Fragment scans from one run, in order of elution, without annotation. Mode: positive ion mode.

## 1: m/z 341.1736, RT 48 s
158.9246   5, 173.0337   6, 182.0773   100, 182.1236   4, 183.0759   6, 184.0802   6, 200.0185   9, 211.1077   6, 262.0906   6, 267.9760   5, 280.0068   5, 289.1291   6

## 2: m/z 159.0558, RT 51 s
100.0750   100, 101.0577   5, 128.9542   16

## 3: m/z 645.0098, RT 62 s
184.9252   44, 205.0611   32, 272.9992   41, 275.9291   36, 335.6788   48, 361.9621   26, 374.9460   31, 404.9599   26, 483.5395   35, 541.9953   29, 552.0570   28, 555.1464   41, 569.8483   25, 574.9058   25, 577.9790   33, 611.0779   35, 642.0005   25, 645.0113   100

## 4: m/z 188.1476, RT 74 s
86.0948   44, 87.0994   14, 127.1228   7, 128.1055   47, 129.9708   8, 131.1119   11, 145.1057   5, 145.1330   100, 145.9128   11, 146.9616   12, 159.9700   8, 166.9827   7, 188.1491   36

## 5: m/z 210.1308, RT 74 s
116.9671   66, 122.0662   73, 133.0656   71, 149.1053   45, 151.0343   46, 153.1054   36, 158.9959   57, 164.1397   66, 168.9438   45, 186.9785   100, 191.1179   34, 192.9397   61, 198.0388   62, 210.1288   87

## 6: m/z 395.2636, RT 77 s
125.9858   7, 179.0757   9, 208.9796   13, 209.1255   100, 237.0222   7, 250.1264   8, 261.1714   7, 282.9796   10, 300.9556   7, 307.8439   11, 311.1684   8, 333.1093   7, 347.1896   7, 372.9890   7, 379.1472   7, 382.0520   8, 382.3842   8, 393.3016   7

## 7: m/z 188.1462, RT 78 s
86.0979   32, 100.9927   7, 128.1084   100, 129.1118   9, 145.1321   95, 158.9685   10, 163.9405   11, 169.1323   15, 188.1485   16

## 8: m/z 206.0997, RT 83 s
114.9694   7, 115.0536   6, 123.0462   7, 144.0766   8, 146.0635   16, 158.9807   7, 177.1672   6, 181.9486   5, 188.0700   100, 189.0713   12, 194.9958   6

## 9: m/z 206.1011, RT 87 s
118.0634   16, 142.0667   5, 144.0791   16, 146.0595   42, 147.0596   4, 170.0616   7, 188.0718   100, 189.0852   5

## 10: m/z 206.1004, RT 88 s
117.0606   5, 118.0680   8, 132.0829   15, 143.0742   9, 144.0829   21, 146.0603   45, 159.0938   17, 170.0628   6, 188.0712   100, 189.0736   9

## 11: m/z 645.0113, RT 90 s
343.2385   21, 353.9221   16, 371.1299   28, 399.1049   20, 444.8014   31, 449.0065   27, 455.1149   27, 469.7910   21, 471.1476   33, 478.0929   20, 511.0450   25, 520.7995   20, 559.7403   23, 582.9180   22, 583.1662   32, 624.0638   39, 643.0762   33, 645.0096   100

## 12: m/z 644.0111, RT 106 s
152.0578   13, 297.0429   10, 300.0759   8, 334.9445   9, 345.0638   10, 348.0479   7, 356.0418   11, 374.2265   8, 407.8717   8, 423.8181   8, 518.8271   8, 532.0001   7, 537.9130   8, 544.0571   8, 558.0258   7, 559.9319   8, 640.9914   9, 644.0098   100

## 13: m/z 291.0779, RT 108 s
151.9251   9, 157.0300   8, 163.0252   8, 177.0423   14, 195.0507   10, 203.0603   23, 205.9882   14, 207.0668   16, 219.0315   10, 222.0147   9, 231.0807   14, 239.0262   8, 239.0889   19, 248.0615   9, 251.0790   10, 265.0855   11, 289.0958   77, 291.0764   100

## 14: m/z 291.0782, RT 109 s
115.0084   13, 170.0161   5, 174.0643   6, 177.0453   13, 189.0551   7, 190.0356   7, 192.9394   5, 203.0556   6, 221.0662   5, 225.0633   5, 231.0710   10, 232.0740   5, 233.0714   6, 247.0775   10, 265.0988   12, 279.8966   5, 289.0893   94, 291.0775   100

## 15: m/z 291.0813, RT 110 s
136.0745   5, 176.9357   10, 177.0458   12, 195.0500   13, 211.1493   4, 221.0520   8, 231.0837   19, 245.1350   4, 251.0812   8, 265.0927   7, 268.9636   4, 289.0923   100, 291.0813   86

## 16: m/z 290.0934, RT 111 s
130.0551   24, 131.0926   20, 136.9866   13, 151.1471   15, 159.0291   15, 177.0433   27, 179.0188   17, 184.0975   15, 187.0326   15, 194.0046   16, 195.0468   20, 207.0611   13, 227.1993   15, 231.0827   100, 249.0699   20, 253.1212   16, 262.9095   15, 290.0958   97

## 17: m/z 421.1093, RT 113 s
137.0584   10, 192.9416   7, 193.0461   7, 197.0197   7, 239.0849   7, 243.1046   9, 259.1183   8, 262.0654   5, 325.1222   10, 341.1171   8, 349.2264   10, 370.2605   13, 375.0994   13, 388.1006   10, 404.1076   7, 405.2101   9, 413.4568   7, 421.1107   100

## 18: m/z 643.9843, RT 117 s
211.0784   44, 235.0358   48, 253.0196   62, 291.9385   69, 332.9352   54, 380.0061   42, 425.0769   42, 450.1098   42, 527.6906   54, 570.9952   62, 573.1505   40, 582.9448   62, 596.4378   69, 598.6311   50, 599.9835   65, 617.8665   58, 622.0199   40, 641.0065   100

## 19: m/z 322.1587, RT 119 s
125.0746   4, 164.0710   5, 168.0479   5, 173.0712   7, 221.0254   6, 230.9964   6, 268.8038   7, 277.0995   6, 287.1472   4, 303.1042   5, 303.1425   100, 303.2886   4, 304.1455   8, 322.1587   18

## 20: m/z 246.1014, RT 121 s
103.1040   73, 124.0909   56, 130.0727   100, 142.0205   44, 147.1096   50, 167.1054   37, 169.0869   60, 170.0609   81, 173.0175   56, 178.9919   56, 195.0975   71, 198.9911   48, 222.9890   96, 223.9904   54, 230.0785   44, 246.0989   33

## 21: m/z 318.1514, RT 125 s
87.0430   37, 96.0886   11, 98.9749   12, 113.0624   14, 157.0908   16, 167.1197   11, 175.0999   32, 190.1103   13, 195.1105   10, 218.9923   13, 225.1167   11, 252.9847   14, 263.1487   16, 266.9120   11, 275.1149   11, 288.9978   14, 303.1441   16, 318.1526   100

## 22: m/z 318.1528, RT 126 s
101.0239   30, 116.1105   27, 148.0588   28, 149.1305   19, 172.0784   26, 237.0090   33, 254.1562   26, 258.1297   19, 263.0648   37, 263.1501   16, 286.0768   15, 315.3733   17, 316.1104   30, 316.1785   100

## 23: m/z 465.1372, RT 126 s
133.0869   13, 175.0215   7, 199.0811   7, 269.1186   9, 283.1823   9, 351.0077   8, 362.9893   9, 391.0652   7, 395.0714   10, 403.2446   7, 409.6899   7, 414.9881   7, 418.1405   6, 444.1700   10, 445.1854   9, 449.1583   9, 462.1697   9, 465.1393   100

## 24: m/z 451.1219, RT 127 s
128.0720   9, 130.0540   9, 140.0202   13, 160.9984   7, 171.0459   11, 185.1289   10, 191.1279   10, 202.1318   10, 207.0208   8, 243.1737   10, 249.1246   7, 256.1054   15, 278.8316   8, 287.1438   11, 316.1811   8, 353.0259   9, 403.1134   7, 451.1252   100

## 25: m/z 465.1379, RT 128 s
119.0841   6, 177.0041   6, 177.0756   12, 232.0455   11, 237.1043   6, 259.1016   10, 270.1272   7, 347.1722   7, 363.0762   6, 375.7765   6, 389.0271   7, 400.1630   9, 405.0979   7, 417.1746   14, 417.8359   6, 454.0545   8, 457.1998   8, 465.1404   100

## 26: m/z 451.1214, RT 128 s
211.0505   10, 289.0005   7, 292.9967   8, 293.0763   9, 297.0217   13, 298.1571   6, 312.1876   8, 339.2293   12, 350.7809   11, 363.0526   7, 368.1575   7, 382.9969   9, 392.1320   6, 404.4447   7, 411.1325   8, 418.2160   10, 449.1719   9, 451.1197   100

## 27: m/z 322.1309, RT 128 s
163.0351   5, 239.1667   6, 262.1356   14, 319.1439   5, 320.0321   5, 320.1409   100

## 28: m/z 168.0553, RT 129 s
84.9589   11, 113.0359   3, 122.0413   3, 126.0418   4, 133.0857   3, 135.0510   11, 138.0314   4, 139.0528   15, 140.9725   3, 142.0397   2, 144.0030   4, 146.0441   3, 148.0580   3, 150.1304   3, 155.0270   2, 155.0474   4, 163.0254   5, 168.0551   100

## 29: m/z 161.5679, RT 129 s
117.0398   9, 117.9777   12, 122.0441   12, 126.0431   39, 139.0524   100, 139.9826   6, 142.9992   13, 144.9781   6, 145.0143   28, 148.0589   64, 154.9929   11, 157.0170   12

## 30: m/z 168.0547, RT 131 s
84.9614   6, 91.0216   3, 100.9890   2, 113.0374   5, 119.0370   2, 126.0459   19, 130.0450   2, 131.9559   2, 133.0317   3, 135.0514   5, 139.0504   14, 143.9983   5, 148.0598   2, 155.0464   4, 159.0382   3, 163.0269   4, 165.0276   3, 168.0548   100

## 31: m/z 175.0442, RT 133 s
86.9768   8, 87.0436   6, 114.9546   6, 115.8423   12, 128.0995   9, 132.9793   6, 133.0002   8, 133.0350   9, 146.0423   15, 150.0205   10, 155.0462   28, 175.0434   100

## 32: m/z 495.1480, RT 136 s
107.0521   4, 113.0542   5, 133.1057   7, 147.0619   5, 181.1019   5, 186.0935   5, 237.1581   4, 269.1158   5, 308.0605   5, 347.1636   8, 359.2558   4, 375.2014   16, 375.2631   4, 464.0452   6, 492.2208   9, 492.2696   5, 493.1689   8, 495.1462   100

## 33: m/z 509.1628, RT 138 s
116.9722   8, 124.0912   7, 161.1274   7, 163.1553   7, 182.9675   7, 196.0816   9, 221.0848   7, 239.1474   11, 266.0673   7, 305.0767   10, 359.0201   8, 361.0770   7, 416.9518   8, 429.1674   7, 432.1303   7, 507.1725   7, 507.2585   8, 509.1676   100

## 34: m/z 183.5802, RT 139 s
97.9685   8, 100.0268   9, 113.9624   5, 115.9592   5, 126.0469   14, 131.9771   5, 139.0537   42, 141.9469   5, 145.0164   18, 148.0624   11, 151.0530   7, 159.9666   6, 161.0134   12, 161.0651   100, 162.0623   10, 181.0410   11, 181.0635   5, 181.9299   4

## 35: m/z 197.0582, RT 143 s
100.0287   3, 116.9870   3, 118.9201   3, 126.0419   4, 130.0462   4, 133.0339   4, 135.1147   3, 139.0511   9, 142.0328   3, 143.9781   3, 146.0356   4, 148.0672   5, 151.0255   3, 168.0533   11, 169.9814   3, 197.0589   100

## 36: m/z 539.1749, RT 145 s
149.0384   5, 168.1431   4, 197.1277   4, 232.0144   4, 298.0569   5, 360.1091   3, 396.1261   5, 436.2400   4, 437.2311   9, 453.0218   5, 454.9381   3, 459.2130   5, 483.1866   4, 519.2014   4, 523.2592   6, 536.2698   4, 537.2457   4, 539.1768   100

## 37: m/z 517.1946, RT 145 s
89.0633   7, 165.0638   7, 253.1364   6, 328.1873   8, 339.1402   6, 345.1989   6, 377.1075   6, 393.2143   13, 421.1034   6, 436.6725   8, 436.8364   6, 437.2356   100, 438.2333   15, 439.2372   8, 486.1184   6, 515.1525   6, 515.2640   8, 517.1940   6

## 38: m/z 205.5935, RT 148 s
92.0509   4, 117.0927   6, 124.9900   4, 137.0174   5, 139.0535   12, 145.0182   26, 146.9420   5, 148.0592   35, 152.0594   10, 157.0168   7, 161.0378   4, 161.0649   68, 163.0283   43, 163.0628   4, 174.0730   7, 183.0784   100, 184.0838   7, 189.0441   14

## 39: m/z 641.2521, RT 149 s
89.0600   20, 133.0862   26, 156.0129   14, 177.1123   14, 271.0336   13, 371.2292   100, 372.2314   17

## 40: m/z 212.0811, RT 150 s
114.0430   2, 126.0453   7, 132.0425   2, 135.0178   2, 139.0527   17, 148.0580   9, 152.0602   3, 155.0510   2, 160.9926   2, 161.0659   28, 163.0299   2, 168.0536   4, 182.0603   2, 183.0789   21, 190.0672   5, 205.0097   3, 207.0549   2, 212.0797   100

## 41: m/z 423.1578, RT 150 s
207.0552   7, 251.0792   4, 363.1635   13, 421.1679   100, 423.1581   70

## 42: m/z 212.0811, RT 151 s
84.9591   3, 120.0273   4, 125.9899   3, 131.9971   3, 139.0543   17, 145.0156   6, 148.0592   12, 152.0614   3, 161.0647   23, 163.0288   7, 167.0576   3, 168.0535   4, 174.0724   5, 183.0778   18, 184.0843   3, 190.0716   3, 196.1448   3, 212.0819   100

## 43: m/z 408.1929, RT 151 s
349.1837   61, 350.1911   11, 351.1865   3, 408.1929   100

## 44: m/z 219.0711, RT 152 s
104.0322   7, 113.0377   7, 126.0467   9, 133.0189   5, 139.0547   12, 146.0379   11, 148.0576   10, 159.0330   9, 161.0701   6, 168.0561   21, 177.9424   5, 178.9429   6, 181.0647   8, 189.0410   5, 190.0679   44, 195.0279   6, 196.0682   7, 219.0731   100

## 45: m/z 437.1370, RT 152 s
123.0830   5, 137.1373   3, 159.0400   4, 165.0976   4, 177.0443   6, 195.0550   4, 207.0595   5, 221.0754   4, 251.0765   7, 289.0889   3, 332.3168   5, 357.0439   4, 363.0122   4, 364.9647   4, 379.1234   14, 435.1551   3, 435.2183   11, 437.1382   100

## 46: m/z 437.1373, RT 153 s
162.0775   10, 171.0350   13, 189.0434   19, 191.9154   14, 221.0713   17, 265.1006   18, 298.0274   14, 349.1852   34, 350.1871   17, 371.0071   13, 378.1888   10, 379.1325   18, 380.1772   11, 386.1288   12, 434.9937   10, 435.1735   13, 435.2184   90, 437.1365   100

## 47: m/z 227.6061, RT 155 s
82.9647   5, 119.0021   6, 139.0501   15, 145.0186   21, 148.0579   13, 161.0649   60, 163.0270   15, 174.0722   9, 181.0392   13, 182.0729   6, 183.0780   48, 187.0286   6, 189.0451   14, 205.0509   5, 205.0924   100, 207.0560   60, 208.0928   8, 225.0667   13

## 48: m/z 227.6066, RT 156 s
114.9721   7, 126.0440   8, 137.0118   6, 139.0546   12, 145.0177   38, 148.0583   7, 159.0303   6, 161.0649   45, 163.0282   41, 179.0532   6, 181.0372   7, 182.0726   6, 183.0792   62, 189.0443   32, 190.0508   11, 205.0922   100, 207.0539   46, 225.0560   7

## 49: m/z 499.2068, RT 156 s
133.0921   5, 163.0265   5, 189.0373   6, 251.0800   6, 277.0965   13, 303.1153   5, 321.1251   4, 365.1543   5, 409.1754   8, 417.6509   5, 453.2025   100, 454.2050   17, 455.2189   5, 479.2437   9, 481.5336   4, 497.2580   19

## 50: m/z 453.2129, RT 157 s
393.2098   13, 451.2150   100, 453.2149   7

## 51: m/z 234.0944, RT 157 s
89.0567   4, 138.0390   4, 145.0164   5, 155.0441   4, 159.0530   4, 161.0648   28, 168.0555   14, 174.0709   5, 175.0785   4, 177.0427   4, 179.0043   4, 183.0807   30, 203.0730   5, 205.0912   36, 207.0547   11, 212.0825   4, 221.0662   4, 234.0937   100

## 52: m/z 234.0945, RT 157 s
126.0456   7, 139.0541   9, 146.0440   10, 147.0385   10, 148.0569   6, 152.0581   10, 161.0667   19, 163.0284   4, 168.0544   5, 174.0734   8, 183.0796   31, 189.0440   4, 203.0800   5, 205.0927   20, 207.0521   9, 221.0705   5, 225.0957   4, 234.0944   100

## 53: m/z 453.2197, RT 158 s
393.2104   13, 451.2153   100, 453.2185   6

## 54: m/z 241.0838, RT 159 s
119.0200   4, 120.0240   4, 139.0550   9, 146.0410   8, 148.0744   4, 151.0265   3, 155.0395   4, 159.0496   4, 161.0652   19, 161.0936   3, 168.0548   8, 178.0688   4, 189.0383   7, 190.0696   6, 201.0680   4, 203.0781   11, 212.0804   13, 241.0852   100

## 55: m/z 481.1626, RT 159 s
133.0810   3, 145.0144   3, 163.0224   5, 166.0360   4, 207.0560   7, 207.8294   3, 244.1353   3, 265.0862   3, 277.0984   4, 286.1338   3, 291.1126   8, 317.0847   4, 339.7344   5, 365.1542   3, 423.1387   6, 423.2300   5, 479.2481   17, 481.1617   100

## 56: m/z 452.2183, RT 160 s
103.0318   6, 158.0608   5, 164.9930   4, 193.0643   4, 209.0791   6, 213.0444   4, 220.0900   4, 239.0605   4, 241.1163   4, 252.1192   5, 299.0784   5, 307.0466   4, 307.0872   5, 318.1146   4, 393.2104   32, 394.9958   7, 395.2278   4, 452.2139   100

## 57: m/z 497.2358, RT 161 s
133.0863   1, 188.0914   1, 220.0717   1, 268.1165   1, 286.0696   1, 287.1426   1, 311.0762   2, 347.1341   1, 349.1147   1, 353.1050   1, 407.1960   1, 426.2547   1, 438.0623   1, 459.5334   1, 480.5800   1, 495.1320   1, 495.2405   9, 497.2364   100

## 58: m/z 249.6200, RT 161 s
89.0576   5, 126.0431   6, 145.0177   18, 161.0663   30, 163.0275   25, 174.0728   9, 181.0415   17, 183.0770   24, 189.0452   23, 196.0855   10, 205.0899   18, 207.0547   28, 207.0858   5, 215.0585   5, 225.0624   12, 227.1051   100, 233.0692   27, 234.0735   5

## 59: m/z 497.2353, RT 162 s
437.2388   10, 495.2421   100, 497.2381   89

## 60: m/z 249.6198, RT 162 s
139.0528   11, 145.0167   29, 148.0567   9, 161.0658   50, 163.0279   33, 181.0384   23, 183.0777   30, 184.0787   5, 189.0441   36, 205.0917   45, 207.0553   40, 211.1310   6, 218.1018   8, 225.0650   18, 227.0646   6, 227.1046   100, 228.1066   8, 233.0709   45

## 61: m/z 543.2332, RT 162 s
207.0571   14, 233.0699   9, 235.0687   4, 249.1154   5, 251.0769   5, 251.1008   5, 277.0972   13, 309.1187   4, 453.2017   11, 497.2279   100, 498.2268   22, 499.2325   7, 501.2159   6, 541.2809   12, 543.2260   5

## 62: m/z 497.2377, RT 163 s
437.2357   13, 495.2409   100, 497.2408   8

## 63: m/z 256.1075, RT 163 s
116.0668   4, 139.0520   4, 146.0432   14, 148.0565   6, 159.0816   7, 161.0664   20, 174.0724   7, 183.0799   15, 189.0446   5, 196.0871   8, 205.0915   18, 207.0546   9, 221.0660   4, 227.1002   16, 233.0644   7, 250.9378   7, 251.0805   12, 256.1064   100

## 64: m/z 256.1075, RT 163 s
139.0523   4, 146.0423   9, 147.0358   4, 159.0497   5, 161.0648   18, 163.0318   4, 168.0576   9, 183.0771   9, 189.0433   4, 196.0882   4, 205.0931   24, 207.0596   5, 218.0961   4, 221.0700   7, 227.1059   9, 233.0719   8, 251.0778   4, 256.1091   100

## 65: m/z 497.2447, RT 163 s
437.2363   14, 495.2419   100, 497.2441   6

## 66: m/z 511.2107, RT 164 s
393.2079   5, 451.2151   16, 452.2199   4, 509.2205   100, 511.2131   19

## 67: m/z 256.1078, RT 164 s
139.0526   15, 146.0424   10, 147.0590   5, 159.0824   6, 160.0514   7, 161.0663   14, 168.0547   12, 174.0702   10, 183.0775   26, 197.1028   5, 205.0942   17, 227.0760   5, 233.0657   9, 238.9660   5, 239.1464   7, 247.0997   6, 251.0842   6, 256.1062   100

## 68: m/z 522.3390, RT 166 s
89.0599   48, 133.0862   48, 177.1123   22, 221.1387   8, 503.3061   100, 504.3102   21, 505.3115   5, 520.3331   93, 522.3392   5

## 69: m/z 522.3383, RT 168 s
89.0600   49, 133.0862   49, 177.1124   25, 221.1389   8, 265.1652   4, 503.3061   100, 504.3093   21, 505.3126   5, 520.3330   97, 522.3394   5

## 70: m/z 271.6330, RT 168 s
89.0614   5, 139.0532   6, 145.0182   12, 161.0677   16, 163.0297   12, 174.0736   9, 183.0793   13, 189.0446   15, 196.0845   5, 205.0916   15, 207.0543   32, 218.1006   12, 227.1049   27, 233.0702   32, 240.1137   10, 249.1186   100, 251.0820   51

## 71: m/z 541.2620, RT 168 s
481.2638   15, 539.2682   100, 541.2642   19

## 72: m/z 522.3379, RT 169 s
89.0599   48, 133.0861   47, 177.1125   23, 221.1391   6, 503.3062   100, 504.3101   22, 505.3108   5, 520.3327   96, 522.3378   4

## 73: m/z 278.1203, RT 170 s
126.0447   6, 146.0431   20, 161.0694   12, 163.0298   12, 168.0536   17, 174.0729   18, 177.0554   5, 181.0627   10, 183.0802   15, 193.0609   6, 196.0853   12, 205.0918   19, 207.0552   6, 225.0916   6, 227.1064   9, 249.1181   11, 251.0795   9, 278.1196   100

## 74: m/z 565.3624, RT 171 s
89.0599   41, 133.0862   47, 177.1126   22, 221.1387   6, 547.3329   100, 548.3364   26, 549.3389   5, 565.3628   39

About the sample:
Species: Homo sapiens
Acquired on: maXis
Preparation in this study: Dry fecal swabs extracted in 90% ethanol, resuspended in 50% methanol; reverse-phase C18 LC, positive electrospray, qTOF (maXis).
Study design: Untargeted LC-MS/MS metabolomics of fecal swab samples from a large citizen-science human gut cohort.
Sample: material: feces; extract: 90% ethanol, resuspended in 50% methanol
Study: AmericanGut3K dataset
Accession: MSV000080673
